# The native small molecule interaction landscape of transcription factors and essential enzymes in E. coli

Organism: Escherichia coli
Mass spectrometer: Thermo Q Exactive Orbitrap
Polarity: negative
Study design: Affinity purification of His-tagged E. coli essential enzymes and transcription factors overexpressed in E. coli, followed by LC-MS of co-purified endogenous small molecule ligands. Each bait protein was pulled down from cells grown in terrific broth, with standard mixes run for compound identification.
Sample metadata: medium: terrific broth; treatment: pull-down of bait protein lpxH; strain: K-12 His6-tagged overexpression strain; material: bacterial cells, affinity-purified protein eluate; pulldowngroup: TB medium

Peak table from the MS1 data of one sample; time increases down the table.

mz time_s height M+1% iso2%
285.271 207 1.3e4 - -
188.092 210 2.9e4 - -
226.006 210 1.3e4 - -
259.155 210 1.2e4 - -
109.039 211 2.0e4 - -
215.009 211 1.5e4 - -
125.899 212 5.9e4 - -
152.107 212 3.6e4 - -
127.002 212 1.4e4 - -
313.165 215 1.3e4 - -
137.034 216 2.7e4 - -
214.942 216 1.4e4 - -
172.105 217 3.1e4 - -
256.082 217 2.8e4 - -
160.896 217 1.8e4 - -
181.050 217 1.7e4 - -
319.139 217 1.7e4 - -
281.139 217 1.4e4 - -
117.045 217 1.4e4 - -
456.803 217 1.3e4 - -
291.145 218 6.1e4 - -
303.145 218 2.4e4 - -
313.129 218 1.3e4 - -
303.108 218 1.3e4 - -
134.046 220 1.8e4 - -
231.175 220 1.5e4 - -
125.899 221 6.7e4 - -
118.903 221 5.1e4 - -
116.906 221 4.6e4 - -
293.124 221 3.8e4 - -
270.135 221 2.4e4 - -
305.124 221 2.3e4 - -
226.072 221 2.2e4 - -
120.900 221 2.1e4 - -
149.096 221 1.3e4 - -
137.939 221 1.3e4 - -
328.049 222 2.2e4 - -
307.139 222 1.9e4 - -
317.124 222 1.7e4 - -
141.029 222 1.5e4 - -
150.008 222 1.3e4 - -
191.070 222 1.2e4 - -
118.950 224 1.4e4 - -
194.081 224 1.2e4 - -
132.899 225 1.6e4 - -
285.098 225 1.5e4 - -
249.097 225 1.5e4 - -
198.936 225 1.4e4 - -
167.034 226 4.8e4 - -
245.139 226 1.7e4 - -
204.087 226 1.6e4 - -
224.092 226 1.4e4 - -
402.883 226 1.2e4 - -
125.899 227 7.5e4 - -
226.994 227 4.1e4 - -
239.067 227 2.5e4 - -
197.902 227 1.4e4 - -
347.171 229 4.2e4 - -
158.992 229 1.7e4 - -
363.166 229 1.6e4 - -
321.155 229 1.5e4 - -
152.985 229 1.5e4 - -
226.108 229 1.4e4 - -
161.063 229 1.2e4 - -
154.964 229 1.2e4 - -
334.150 230 3.7e4 - -
195.029 230 1.6e4 - -
195.050 230 1.5e4 - -
269.078 231 1.9e4 - -
157.013 231 1.2e4 - -
171.011 233 2.4e4 - -
151.042 233 2.1e4 - -
210.040 233 1.5e4 - -
215.164 234 1.5e4 - -
188.100 234 1.5e4 - -
125.899 235 8.1e4 - -
214.942 235 1.1e4 - -
165.003 238 1.4e4 - -
244.905 238 1.4e4 - -
148.039 238 1.2e4 - -
325.165 239 3.9e4 - -
210.113 239 3.6e4 - -
202.108 239 3.6e4 - -
128.070 239 2.2e4 - -
116.938 239 2.2e4 - -
162.981 239 1.5e4 - -
231.123 239 1.2e4 - -
351.166 240 3.2e4 - -
299.113 240 1.7e4 - -
186.084 240 1.1e4 - -
167.107 242 1.3e4 - -
350.839 242 1.3e4 - -
137.096 243 1.5e4 - -
166.123 244 3.0e4 - -
257.239 244 2.2e4 - -
117.045 244 1.5e4 - -
271.228 245 1.4e4 - -
214.144 247 3.3e4 - -
349.186 247 3.3e4 - -
109.039 247 1.5e4 - -
